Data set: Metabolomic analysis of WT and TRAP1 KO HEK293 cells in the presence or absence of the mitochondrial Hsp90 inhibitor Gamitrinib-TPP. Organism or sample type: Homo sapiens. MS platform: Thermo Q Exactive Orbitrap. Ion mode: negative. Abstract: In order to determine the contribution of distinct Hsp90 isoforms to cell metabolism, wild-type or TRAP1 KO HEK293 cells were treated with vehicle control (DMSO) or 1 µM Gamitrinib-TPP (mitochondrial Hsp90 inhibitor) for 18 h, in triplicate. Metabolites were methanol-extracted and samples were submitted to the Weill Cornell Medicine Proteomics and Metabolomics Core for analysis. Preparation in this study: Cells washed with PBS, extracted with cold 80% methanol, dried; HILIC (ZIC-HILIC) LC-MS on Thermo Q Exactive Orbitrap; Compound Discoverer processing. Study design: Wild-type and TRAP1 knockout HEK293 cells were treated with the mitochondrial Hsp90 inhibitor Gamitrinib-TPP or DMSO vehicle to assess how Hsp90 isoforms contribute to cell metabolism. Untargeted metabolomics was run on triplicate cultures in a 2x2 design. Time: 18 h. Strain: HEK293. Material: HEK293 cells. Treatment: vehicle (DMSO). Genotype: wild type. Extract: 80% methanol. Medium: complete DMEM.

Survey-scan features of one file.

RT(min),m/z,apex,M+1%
8.71,452.067,4.2e4,-
8.71,176.057,3.8e4,-
8.71,488.043,3.3e4,-
8.71,121.004,3.1e4,-
8.71,317.016,2.7e4,-
8.73,111.020,5.0e5,5
8.73,127.998,2.2e5,-
8.73,128.043,1.3e5,-
8.73,286.025,1.1e5,-
8.73,124.004,9.9e4,-
8.73,383.045,6.9e4,-
8.73,399.019,4.1e4,-
8.73,663.118,3.5e4,-
8.73,292.029,3.4e4,-
8.73,208.029,3.3e4,-
8.73,588.075,2.9e4,-
8.75,128.039,4.2e5,-
8.75,196.023,1.1e5,-
8.75,139.051,7.1e4,-
8.75,525.069,4.3e4,-
8.75,165.031,3.5e4,-
8.75,168.078,3.4e4,-
8.75,503.075,3.1e4,-
8.75,323.024,3.0e4,-
8.75,102.031,2.7e4,-
8.77,292.042,3.2e5,13
8.77,224.023,1.5e5,-
8.77,187.991,1.1e5,-
8.77,247.994,4.8e4,-
8.79,185.994,2.8e5,-
8.79,141.030,1.6e5,-
8.79,374.045,1.3e5,-
8.79,352.050,6.0e4,-
8.79,308.016,4.9e4,-
8.79,278.026,3.7e4,-
8.79,434.053,3.6e4,-
8.79,96.020,3.1e4,-
8.81,232.020,1.6e5,-
8.81,303.000,6.7e4,-
8.81,212.018,6.2e4,-
8.81,253.050,4.6e4,-
8.81,303.997,4.3e4,-
8.81,465.048,3.5e4,-
8.81,267.997,3.5e4,-
8.81,450.030,3.3e4,-
8.81,136.008,3.1e4,-
8.84,150.017,3.3e5,7
8.84,368.028,5.3e4,-
8.84,329.997,4.5e4,-
8.84,396.027,4.0e4,-
8.86,237.092,3.4e4,-
8.88,232.925,1.2e5,-
8.88,456.048,4.4e4,-
8.88,115.007,3.2e4,-
8.90,126.905,2.9e5,-
8.90,297.071,1.6e5,-
8.90,141.022,7.2e4,-
8.90,195.906,3.1e4,-
8.92,194.906,2.0e5,-
8.92,105.019,1.6e5,-
8.92,336.899,2.9e4,-
8.94,366.034,3.0e4,-
8.94,344.958,2.9e4,-
8.94,269.076,2.8e4,-
8.97,141.013,8.0e4,-
8.97,410.988,3.2e4,-
8.97,220.945,3.0e4,-
8.97,278.987,2.8e4,-
8.99,187.073,3.4e5,8
8.99,306.027,3.2e4,-
9.01,180.034,1.3e5,-
9.01,285.026,4.4e4,-
9.01,469.029,3.2e4,-
9.01,529.038,3.0e4,-
9.03,299.007,1.7e5,-
9.03,141.011,7.4e4,-
9.03,185.057,3.8e4,-
9.03,343.062,3.8e4,-
9.03,183.027,3.1e4,-
9.03,254.949,2.9e4,-
9.05,203.023,2.5e5,-
9.05,180.060,1.2e5,-
9.05,153.017,9.3e4,-
9.05,250.031,5.1e4,-
9.05,192.959,3.2e4,-
9.07,145.999,5.2e4,-
9.07,302.122,4.4e4,-
9.07,220.996,3.9e4,-
9.07,392.055,3.4e4,-
9.07,370.061,3.1e4,-
9.07,206.103,2.8e4,-
9.07,119.039,2.7e4,-
9.09,228.049,4.9e5,9
9.09,144.030,2.0e5,-
9.09,236.992,1.0e5,-
9.09,310.052,9.3e4,-
9.09,261.059,9.1e4,-
9.09,332.034,2.8e4,-
9.11,143.035,2.7e5,-
9.11,239.077,9.0e4,-
9.11,168.028,8.2e4,-
9.11,98.967,3.7e4,-
9.11,70.030,3.3e4,-
9.11,206.002,2.8e4,-
9.11,304.035,2.7e4,-
9.13,242.052,4.8e5,8
9.13,220.119,4.0e5,11
9.13,74.025,3.8e5,-
9.13,161.046,2.7e5,11
9.13,320.011,2.0e5,-
9.13,231.024,1.9e5,-
9.13,315.081,1.7e5,-
9.13,71.014,1.6e5,-
9.13,203.067,1.1e5,-
9.13,104.035,9.8e4,-
9.13,367.105,9.7e4,-
9.13,176.002,9.6e4,-
9.13,147.043,9.6e4,-
9.13,204.005,7.8e4,-
9.13,180.075,7.6e4,-
9.13,141.023,7.5e4,-
9.13,360.047,6.2e4,-
9.13,431.105,4.2e4,-
9.13,293.099,3.9e4,-
9.13,119.039,3.3e4,-
9.13,225.062,3.0e4,-
9.15,278.125,1.7e5,-
9.15,349.102,1.4e5,-
9.15,149.045,7.1e4,-
9.15,174.993,7.0e4,-
9.15,423.175,4.3e4,-
9.15,361.007,4.1e4,-
9.15,421.078,3.8e4,-
9.15,288.058,3.5e4,-
9.15,114.028,2.9e4,-
9.15,133.052,2.7e4,-
9.17,202.988,8.0e4,-
9.17,256.094,6.2e4,-
9.17,420.059,6.1e4,-
9.17,182.071,5.3e4,-
9.17,341.172,5.2e4,-
9.17,502.062,2.7e4,-
9.20,360.130,3.3e5,16
9.20,344.073,3.3e5,14
9.20,284.052,1.5e5,-
9.20,187.010,1.1e5,-
9.20,405.105,1.1e5,22
9.20,278.044,1.1e5,-
9.20,366.055,1.0e5,-
9.20,322.078,8.8e4,28
9.20,163.040,7.9e4,-
9.20,265.044,6.7e4,-
9.20,404.082,5.6e4,-
9.20,338.056,5.6e4,-
9.20,248.054,5.3e4,-
9.20,218.033,5.2e4,-
9.20,399.097,4.9e4,-
9.20,382.029,4.5e4,-
9.20,300.026,4.4e4,-
9.20,84.045,4.1e4,-
9.20,304.090,4.0e4,-
9.20,487.108,3.8e4,-
9.20,240.022,3.7e4,-
9.22,383.123,2.7e5,21
9.22,276.055,9.8e4,-
9.22,202.049,8.1e4,-
9.22,155.010,3.2e4,-
9.22,97.004,3.2e4,-
9.22,486.085,3.0e4,-
9.22,136.052,2.8e4,-
9.22,426.063,2.8e4,-
9.24,137.036,2.7e5,-
9.24,238.025,1.0e5,-
9.24,142.026,4.2e4,-
9.24,282.034,4.1e4,-
9.24,320.028,3.2e4,-
9.26,189.041,2.9e5,7
9.26,124.992,2.2e5,-
9.26,426.076,9.0e4,-
9.26,180.074,5.5e4,-
9.26,448.058,5.5e4,-
9.26,142.975,4.2e4,-
9.26,203.030,3.4e4,-
9.26,217.037,2.7e4,-
9.28,354.032,6.8e4,-
9.30,215.068,3.4e4,-
9.30,212.999,3.2e4,-
9.32,135.045,1.2e5,-
9.32,171.078,3.3e4,-
9.34,155.046,2.3e5,8
9.36,239.040,1.1e5,-
9.36,114.031,6.4e4,-
9.39,175.073,3.3e4,-
9.39,132.067,3.1e4,-
9.39,230.103,2.8e4,-
9.39,302.948,2.7e4,-
9.41,463.012,6.4e4,-
9.41,321.043,4.4e4,-
9.41,233.078,4.2e4,-
9.41,362.146,2.9e4,-
